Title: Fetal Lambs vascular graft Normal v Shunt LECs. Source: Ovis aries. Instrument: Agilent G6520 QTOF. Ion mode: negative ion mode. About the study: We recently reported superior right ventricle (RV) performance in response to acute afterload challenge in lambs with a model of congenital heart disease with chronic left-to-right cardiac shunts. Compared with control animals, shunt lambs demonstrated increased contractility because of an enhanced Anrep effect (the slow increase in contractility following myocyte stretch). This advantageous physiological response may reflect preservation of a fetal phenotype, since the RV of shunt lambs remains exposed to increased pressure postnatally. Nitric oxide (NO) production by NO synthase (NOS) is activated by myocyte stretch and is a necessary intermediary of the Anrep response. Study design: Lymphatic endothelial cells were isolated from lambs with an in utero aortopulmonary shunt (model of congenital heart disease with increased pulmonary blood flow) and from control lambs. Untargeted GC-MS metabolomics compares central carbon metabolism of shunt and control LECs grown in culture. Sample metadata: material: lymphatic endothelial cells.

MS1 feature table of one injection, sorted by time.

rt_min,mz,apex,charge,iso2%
1.80,852.582,1.4e3,-,-
1.81,818.584,3.3e3,-,-
1.81,820.576,2.2e3,1,28
1.81,842.574,2.1e3,1,-
1.81,816.575,1.7e3,-,-
1.81,790.559,1.4e3,-,-
1.85,792.563,2.0e3,1,77
1.85,804.575,1.4e3,-,-
1.86,584.354,1.9e3,-,-
1.88,747.565,2.8e3,-,-
1.88,616.468,1.9e3,1,-
1.90,176.045,2.4e3,-,-
1.90,400.793,1.7e3,-,-
1.91,233.049,1.8e3,-,-
1.93,334.894,1.5e3,-,-
1.93,138.869,1.3e3,-,-
1.95,176.987,2.1e3,-,-
1.95,136.872,1.8e3,-,-
1.95,310.880,1.7e3,-,-
1.96,294.902,4.0e3,-,-
1.96,263.096,3.2e3,-,-
1.96,228.932,3.1e3,-,-
1.96,134.875,1.6e3,-,-
1.98,866.005,3.9e3,-,-
1.98,281.107,2.7e3,-,-
1.98,398.802,1.4e3,-,-
2.00,206.978,4.0e3,-,-
2.00,178.980,1.8e3,-,-
2.00,402.791,1.2e3,-,-
2.03,554.345,1.6e3,1,-
2.03,556.325,1.5e3,-,-
2.03,582.367,1.5e3,-,-
2.03,261.130,1.4e3,-,-
2.05,371.134,1.5e3,-,-
2.06,747.563,2.9e3,1,-
2.06,764.559,1.8e3,-,-
2.08,368.120,2.6e3,-,-
2.08,318.097,2.1e3,-,-
2.08,265.028,1.4e3,-,-
2.10,203.053,3.6e3,-,-
2.10,580.258,3.1e3,1,-
2.10,149.008,2.6e3,-,-
2.10,302.100,2.1e3,-,-
2.10,472.878,2.1e3,-,-
2.10,459.210,2.1e3,-,-
2.10,171.136,1.9e3,-,-
2.10,566.513,1.4e3,1,-
2.10,256.094,1.3e3,-,-
2.10,478.875,1.2e3,-,-
2.11,316.116,4.6e3,-,-
2.11,316.907,4.2e3,-,-
2.11,207.002,3.8e3,-,-
2.11,171.006,3.6e3,-,-
2.11,676.621,2.3e3,1,-
2.11,240.067,2.2e3,-,-
2.11,178.087,1.9e3,-,-
2.11,463.319,1.7e3,-,-
2.11,665.215,1.5e3,-,-
2.11,91.023,1.4e3,-,-
2.11,401.129,1.4e3,-,-
2.11,486.894,1.3e3,-,-
2.13,341.109,3.9e3,-,-
2.13,690.636,3.2e3,1,71
2.13,582.511,3.1e3,-,-
2.13,71.014,3.0e3,-,-
2.13,320.900,2.8e3,-,-
2.13,261.058,2.3e3,-,-
2.13,790.562,1.9e3,-,-
2.13,434.867,1.8e3,-,-
2.13,366.107,1.8e3,-,-
2.13,377.084,1.6e3,-,-
2.13,845.603,1.5e3,-,-
2.13,522.517,1.3e3,-,-
2.13,843.586,1.3e3,-,-
2.15,472.180,3.2e3,-,-
2.15,85.030,3.2e3,-,-
2.15,101.024,2.8e3,-,-
2.15,459.204,2.2e3,-,-
2.15,632.629,2.1e3,1,-
2.15,328.118,1.8e3,-,-
2.15,60.994,1.8e3,-,-
2.15,329.241,1.4e3,-,-
2.15,75.009,1.2e3,-,-
2.16,350.306,4.2e3,-,-
2.16,474.877,3.5e3,-,-
2.16,488.890,3.2e3,-,-
2.16,476.875,3.1e3,-,-
2.16,630.619,2.8e3,1,-
2.16,492.879,2.7e3,-,-
2.16,520.507,1.9e3,1,-
2.16,303.230,1.6e3,-,-
2.16,423.263,1.5e3,-,-
2.16,432.175,1.4e3,-,-
2.16,247.044,1.4e3,-,-
2.16,117.019,1.3e3,-,-
2.16,479.370,1.3e3,-,-
2.18,225.060,4.0e3,-,-
2.18,125.027,3.3e3,-,-
2.18,334.309,2.7e3,-,-
2.18,297.047,2.2e3,-,-
2.18,242.176,2.0e3,-,-
2.18,121.040,1.8e3,-,-
2.18,95.014,1.5e3,-,-
2.18,394.844,1.4e3,-,-
2.18,398.323,1.3e3,-,-
2.20,490.885,3.7e3,-,-
2.20,329.175,3.7e3,-,-
2.20,143.035,3.0e3,-,-
2.20,203.051,3.0e3,-,-
2.20,368.316,2.9e3,-,-
2.20,152.044,2.9e3,-,-
2.20,240.072,2.8e3,-,-
2.20,417.333,1.9e3,-,-
2.20,163.056,1.7e3,-,-
2.21,282.928,3.7e3,-,-
2.21,352.321,3.3e3,1,-
2.21,477.354,2.3e3,-,-
2.21,283.111,1.4e3,-,-
2.21,881.028,1.3e3,-,-
2.21,162.050,1.3e3,-,-
2.21,99.008,1.2e3,-,-
2.23,192.993,4.6e3,-,-
2.23,359.120,4.1e3,-,-
2.23,334.310,2.9e3,-,-
2.23,364.356,2.3e3,-,-
2.23,644.598,1.8e3,-,-
2.23,778.559,1.6e3,-,-
2.23,678.630,1.5e3,-,-
2.23,806.577,1.4e3,1,-
2.23,704.615,1.3e3,-,-
2.25,280.933,3.6e3,-,-
2.25,396.346,3.6e3,-,-
2.25,217.010,3.5e3,-,-
2.25,616.472,2.4e3,1,-
2.25,580.525,2.4e3,-,-
2.25,415.311,2.2e3,-,-
2.25,646.613,2.2e3,1,31
2.25,412.341,1.9e3,-,-
2.25,153.016,1.9e3,-,-
2.25,396.842,1.7e3,-,-
2.25,486.901,1.7e3,-,-
2.25,332.108,1.5e3,-,-
2.25,436.160,1.4e3,-,-
2.25,431.316,1.3e3,-,-
2.25,664.621,1.3e3,1,-
2.25,791.572,1.3e3,-,-
2.26,846.614,2.3e3,1,-
2.26,283.116,1.6e3,-,-
2.26,594.521,1.6e3,-,-
2.28,474.221,2.2e3,-,-
2.28,331.191,2.2e3,-,-
2.28,692.648,2.1e3,-,-
2.28,534.490,2.0e3,1,-
2.28,1040.036,1.5e3,-,-
2.28,832.607,1.5e3,-,-
2.28,506.889,1.4e3,-,-
2.28,850.593,1.3e3,1,-
2.30,866.590,4.2e3,1,-
2.30,844.605,3.7e3,-,-
2.30,428.337,3.7e3,-,-
2.30,840.575,2.8e3,1,94
2.30,852.588,2.5e3,1,-
2.30,816.576,2.4e3,-,-
2.30,871.676,1.9e3,-,-
2.30,706.639,1.6e3,1,-
2.30,389.288,1.4e3,-,-
2.31,241.074,2.3e3,-,-
2.31,790.568,2.0e3,-,-
2.33,112.051,2.3e3,-,-
2.33,170.079,2.1e3,-,-
2.33,219.176,1.8e3,-,-
2.33,202.037,1.4e3,-,-
2.33,794.568,1.3e3,-,-
2.35,845.616,1.9e3,-,-
2.35,343.167,1.3e3,-,-
2.36,235.009,4.4e3,-,-
2.36,437.288,2.4e3,-,-
2.36,373.174,1.5e3,-,-
2.38,414.319,1.7e3,-,-
2.38,486.912,1.5e3,-,-
2.38,472.881,1.3e3,-,-
2.40,249.018,4.4e3,-,-
2.40,156.065,2.4e3,-,-
2.41,407.206,1.5e3,-,-
2.43,472.190,1.2e3,-,-
2.45,421.224,2.8e3,-,-
2.45,459.210,1.7e3,-,-
2.45,414.819,1.3e3,-,-
2.46,198.074,4.4e3,-,-
2.46,318.115,3.4e3,-,-
2.46,210.075,2.8e3,-,-
2.46,184.061,2.2e3,-,-
2.46,247.170,1.9e3,-,-
2.46,202.031,1.7e3,-,-
2.48,458.187,2.1e3,-,-
2.48,269.143,2.0e3,-,-
2.48,423.255,1.4e3,-,-
2.50,432.879,2.1e3,-,-
2.50,241.084,2.0e3,-,-
2.50,207.063,1.9e3,-,-
2.50,243.968,1.5e3,-,-
2.51,302.989,2.5e3,1,-
2.51,436.864,1.4e3,-,-
2.53,202.987,2.0e3,-,-
2.55,300.991,4.5e3,-,-
2.55,192.881,2.4e3,-,-
2.55,616.472,2.1e3,-,-
2.55,764.564,2.0e3,-,-
2.55,842.562,1.8e3,-,-
2.55,847.612,1.6e3,-,-
2.55,875.653,1.5e3,-,-
2.55,220.924,1.4e3,-,-
2.55,856.596,1.3e3,-,-
2.56,187.009,4.0e3,-,-
2.56,304.987,2.1e3,-,-
2.56,211.134,2.0e3,-,-
2.56,196.875,1.9e3,-,-
2.60,116.929,1.5e3,-,-
2.61,291.199,3.9e3,-,-
2.61,329.177,3.6e3,-,-
2.61,225.061,2.5e3,-,-
2.61,220.922,1.9e3,-,-
2.61,572.479,1.9e3,-,-
2.61,186.964,1.5e3,-,-
2.61,1010.028,1.5e3,-,-
2.61,438.857,1.4e3,-,-
2.61,188.007,1.3e3,-,-
2.61,129.054,1.3e3,-,-
2.63,276.947,3.8e3,-,-
2.63,1031.979,3.8e3,1,57
2.63,201.112,3.6e3,-,-
2.63,216.925,3.4e3,-,-
2.63,218.924,3.1e3,-,-
2.63,319.229,2.8e3,1,-
2.63,855.978,2.7e3,1,42
2.63,111.019,2.7e3,-,-
2.63,194.877,2.5e3,-,-
2.63,256.238,2.5e3,-,-
2.63,115.076,2.3e3,-,-
2.63,295.228,1.8e3,-,-
2.63,361.013,1.8e3,-,-
2.63,727.994,1.7e3,-,-
2.63,470.882,1.6e3,-,-
2.63,297.242,1.5e3,-,-
2.63,129.091,1.4e3,-,-
2.63,336.972,1.4e3,-,-
2.63,286.977,1.4e3,-,-
2.63,203.903,1.3e3,-,-
2.63,287.972,1.3e3,-,-
2.65,305.218,4.4e3,1,-
2.65,311.168,4.3e3,-,-
2.65,325.185,3.9e3,1,-
2.65,278.944,2.8e3,-,-
2.65,1072.058,2.5e3,-,-
2.65,339.201,2.1e3,-,-
2.65,410.856,2.0e3,-,-
2.65,277.197,1.8e3,-,-
2.65,994.031,1.8e3,-,-
2.65,171.102,1.8e3,-,-
2.65,158.919,1.6e3,-,-
2.65,468.890,1.5e3,-,-
2.65,432.905,1.3e3,-,-
2.65,338.969,1.2e3,-,-
2.66,852.583,4.6e3,1,88
2.66,319.231,3.3e3,-,-
2.66,821.581,3.3e3,1,28
2.66,830.591,3.2e3,-,-
2.66,280.236,2.8e3,-,-
2.66,882.996,2.5e3,1,-
2.66,826.562,2.4e3,1,-
2.66,828.573,2.4e3,-,-
2.66,795.556,2.2e3,1,-
2.66,182.964,2.1e3,-,-
2.66,482.326,2.0e3,-,-
2.66,867.001,1.9e3,-,-
2.66,408.860,1.9e3,-,-
2.66,406.868,1.6e3,-,-
2.66,420.885,1.5e3,-,-
2.68,233.154,4.5e3,-,-
2.68,866.592,3.9e3,1,-
2.68,840.577,3.0e3,-,-
2.68,850.594,1.8e3,-,-
2.68,1008.025,1.7e3,-,-
2.68,978.977,1.6e3,-,-
2.70,760.534,3.7e3,-,-
2.70,720.500,3.3e3,-,-
2.70,554.346,2.9e3,-,-
2.70,582.376,2.3e3,-,-
2.70,759.561,2.1e3,-,-
2.70,714.541,2.1e3,1,95
2.70,740.533,2.1e3,-,-
2.70,687.542,1.6e3,-,-
2.70,770.546,1.4e3,-,-
2.70,445.192,1.3e3,-,-
2.71,698.513,2.5e3,1,-
2.71,734.515,2.1e3,1,-
2.75,202.031,1.3e3,-,-
2.76,244.966,3.9e3,-,-
2.76,170.080,1.7e3,-,-
2.76,436.859,1.3e3,-,-
2.76,360.134,1.3e3,-,-
2.78,241.082,2.8e3,-,-
2.78,369.116,1.6e3,-,-
2.78,256.898,1.6e3,-,-
2.81,388.157,1.9e3,-,-
2.81,125.026,1.5e3,-,-
2.81,359.120,1.4e3,-,-
2.83,227.067,1.7e3,-,-
2.83,134.047,1.7e3,-,-
2.85,242.079,2.3e3,-,-
2.85,298.148,1.9e3,-,-
2.85,285.109,1.5e3,-,-
2.86,489.277,1.9e3,-,-
2.86,833.535,1.7e3,-,-
2.86,859.549,1.2e3,1,-
2.88,815.488,4.0e3,1,-
2.88,807.520,1.3e3,1,-
2.90,769.503,2.5e3,-,-
2.90,212.088,2.1e3,-,-
2.90,791.495,1.6e3,-,-
2.90,809.534,1.3e3,1,-
2.91,192.993,2.9e3,-,-
2.91,436.862,1.3e3,-,-
2.91,472.196,1.3e3,-,-
2.93,771.517,4.2e3,-,-
2.93,410.850,1.6e3,-,-
2.93,285.114,1.5e3,-,-
2.95,335.226,3.6e3,-,-
2.95,439.272,1.9e3,-,-
2.96,235.002,3.8e3,-,-
2.96,351.221,3.7e3,-,-
2.96,381.231,3.0e3,-,-
2.96,395.246,2.9e3,-,-
2.96,152.045,1.7e3,-,-
2.96,770.508,1.3e3,-,-
2.96,235.178,1.3e3,-,-
2.96,483.296,1.2e3,-,-
2.98,466.306,4.1e3,-,-
3.00,337.206,4.0e3,-,-
3.00,528.307,2.7e3,1,-
3.00,377.236,2.4e3,-,-
3.00,425.255,2.4e3,-,-
3.00,527.302,1.8e3,-,-
3.01,745.503,3.3e3,-,-
3.01,367.213,2.9e3,-,-
3.01,323.190,2.7e3,-,-
3.01,193.027,2.3e3,-,-
3.01,450.293,2.0e3,-,-
3.01,411.240,1.5e3,-,-
3.01,759.518,1.4e3,1,-
3.01,441.255,1.2e3,-,-
3.05,363.223,2.0e3,-,-
3.05,397.224,1.8e3,-,-
3.05,149.044,1.4e3,-,-
3.05,279.037,1.3e3,-,-
3.06,368.121,3.2e3,-,-
3.06,353.201,2.8e3,-,-
3.06,299.139,2.1e3,-,-
3.06,493.320,1.9e3,1,-
3.06,605.996,1.5e3,-,-
3.06,117.173,1.3e3,-,-
3.06,241.215,1.3e3,-,-
3.06,196.877,1.3e3,-,-
3.08,309.170,3.8e3,-,-
3.08,263.037,3.1e3,-,-
3.08,481.310,1.6e3,-,-
3.08,395.384,1.4e3,-,-
3.10,285.118,2.0e3,-,-
3.10,170.833,1.6e3,-,-
3.10,452.281,1.3e3,-,-
3.11,235.010,4.0e3,-,-
3.11,393.373,3.9e3,1,-
3.11,335.196,1.8e3,-,-
3.11,472.199,1.7e3,-,-
3.11,495.331,1.6e3,-,-
3.11,332.130,1.4e3,-,-
3.13,360.138,2.7e3,-,-
3.13,251.144,2.6e3,-,-
3.13,397.333,1.7e3,-,-
3.13,297.239,1.5e3,-,-
3.13,425.362,1.3e3,-,-
3.15,391.356,2.9e3,1,-
3.15,353.341,2.7e3,1,-
3.15,234.042,1.9e3,-,-
3.15,379.357,1.5e3,-,-
3.16,467.302,4.4e3,1,-
3.16,390.267,3.9e3,-,-
3.16,389.339,3.0e3,-,-
3.16,183.010,1.5e3,-,-
3.16,411.342,1.3e3,-,-
3.18,341.270,2.7e3,1,-
3.18,397.328,1.8e3,-,-
3.18,252.903,1.8e3,-,-
3.18,545.402,1.7e3,-,-
3.18,224.089,1.3e3,-,-
3.20,307.159,4.4e3,-,-
3.20,385.309,2.9e3,1,-
3.20,341.267,2.4e3,1,-
3.20,283.157,1.9e3,-,-
3.21,458.188,4.0e3,-,-
